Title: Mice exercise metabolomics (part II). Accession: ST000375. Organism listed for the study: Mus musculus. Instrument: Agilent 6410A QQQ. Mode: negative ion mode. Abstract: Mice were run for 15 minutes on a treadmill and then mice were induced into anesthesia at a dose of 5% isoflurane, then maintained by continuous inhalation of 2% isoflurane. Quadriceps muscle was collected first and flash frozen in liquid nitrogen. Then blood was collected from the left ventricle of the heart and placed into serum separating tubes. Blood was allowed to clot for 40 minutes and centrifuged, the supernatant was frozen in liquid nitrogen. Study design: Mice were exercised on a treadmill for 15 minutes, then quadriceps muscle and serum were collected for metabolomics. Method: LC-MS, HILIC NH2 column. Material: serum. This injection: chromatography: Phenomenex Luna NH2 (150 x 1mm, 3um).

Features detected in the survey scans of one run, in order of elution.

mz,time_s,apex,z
248.050,1854,1.4e3,-
136.938,1854,1.1e3,-
176.050,1856,2.3e3,-
177.046,1856,1.1e3,-
274.058,1857,1.4e3,-
365.034,1857,7.7e2,-
327.021,1857,7.3e2,-
233.927,1858,1.8e3,-
364.890,1859,1.3e3,-
115.080,1860,1.8e3,-
180.994,1860,8.8e2,-
357.001,1860,8.0e2,-
209.937,1861,1.6e3,-
214.916,1861,9.3e2,-
329.097,1861,7.7e2,-
274.054,1862,1.3e3,-
339.037,1862,1.2e3,1
196.905,1862,9.5e2,-
230.989,1862,9.1e2,-
160.844,1862,7.9e2,-
280.986,1862,7.8e2,-
366.888,1863,7.1e2,-
227.205,1866,1.5e3,-
256.240,1866,1.1e3,-
199.173,1866,1.1e3,-
287.914,1867,1.3e3,-
173.961,1867,8.6e2,-
271.088,1867,8.0e2,-
235.184,1870,1.3e3,-
177.043,1870,1.1e3,-
174.956,1870,8.9e2,-
312.914,1871,2.4e3,-
234.924,1871,1.8e3,-
325.021,1871,1.5e3,-
136.940,1871,1.0e3,-
345.089,1871,9.3e2,-
115.078,1872,1.4e3,-
417.076,1872,1.2e3,-
327.019,1872,7.1e2,-
332.921,1873,9.4e2,-
196.905,1874,9.8e2,-
263.059,1875,1.1e3,-
143.111,1876,1.7e3,-
129.095,1876,7.7e2,-
292.895,1877,1.1e3,-
256.239,1878,1.2e3,-
209.070,1878,1.0e3,-
174.960,1878,9.8e2,-
316.063,1878,7.6e2,-
193.058,1879,1.8e3,-
177.046,1879,1.1e3,-
198.961,1880,7.5e2,-
248.046,1881,1.2e3,-
227.204,1882,1.2e3,-
336.904,1883,2.1e3,-
199.172,1883,9.6e2,-
209.940,1886,1.5e3,-
115.082,1886,1.5e3,-
274.057,1886,1.0e3,-
162.844,1886,7.4e2,-
141.018,1886,7.3e2,-
180.996,1886,7.1e2,-
332.921,1887,1.1e3,-
311.913,1887,9.6e2,-
364.895,1887,9.2e2,-
276.941,1887,7.4e2,-
208.073,1888,1.9e3,-
364.892,1888,1.1e3,-
337.901,1888,7.3e2,-
313.909,1888,7.3e2,-
287.918,1889,1.1e3,-
199.812,1889,8.3e2,-
211.939,1889,7.3e2,-
134.897,1890,2.0e3,-
271.158,1890,1.0e3,-
327.018,1890,8.9e2,-
292.895,1890,8.8e2,-
233.927,1891,2.0e3,-
257.930,1891,8.8e2,-
265.153,1892,1.1e3,-
199.176,1893,9.3e2,-
330.920,1894,1.6e3,-
115.079,1894,1.4e3,-
329.100,1895,8.3e2,-
235.185,1896,1.3e3,-
209.941,1896,1.1e3,-
332.922,1896,8.8e2,-
263.057,1897,1.2e3,-
230.988,1897,9.2e2,-
396.867,1897,8.6e2,-
177.044,1898,1.1e3,-
274.055,1898,1.0e3,-
259.924,1898,9.4e2,-
271.087,1898,7.2e2,-
193.058,1899,1.6e3,-
287.915,1899,1.2e3,-
196.908,1899,8.7e2,-
280.988,1899,8.5e2,-
160.845,1899,7.7e2,-
289.911,1899,7.5e2,-
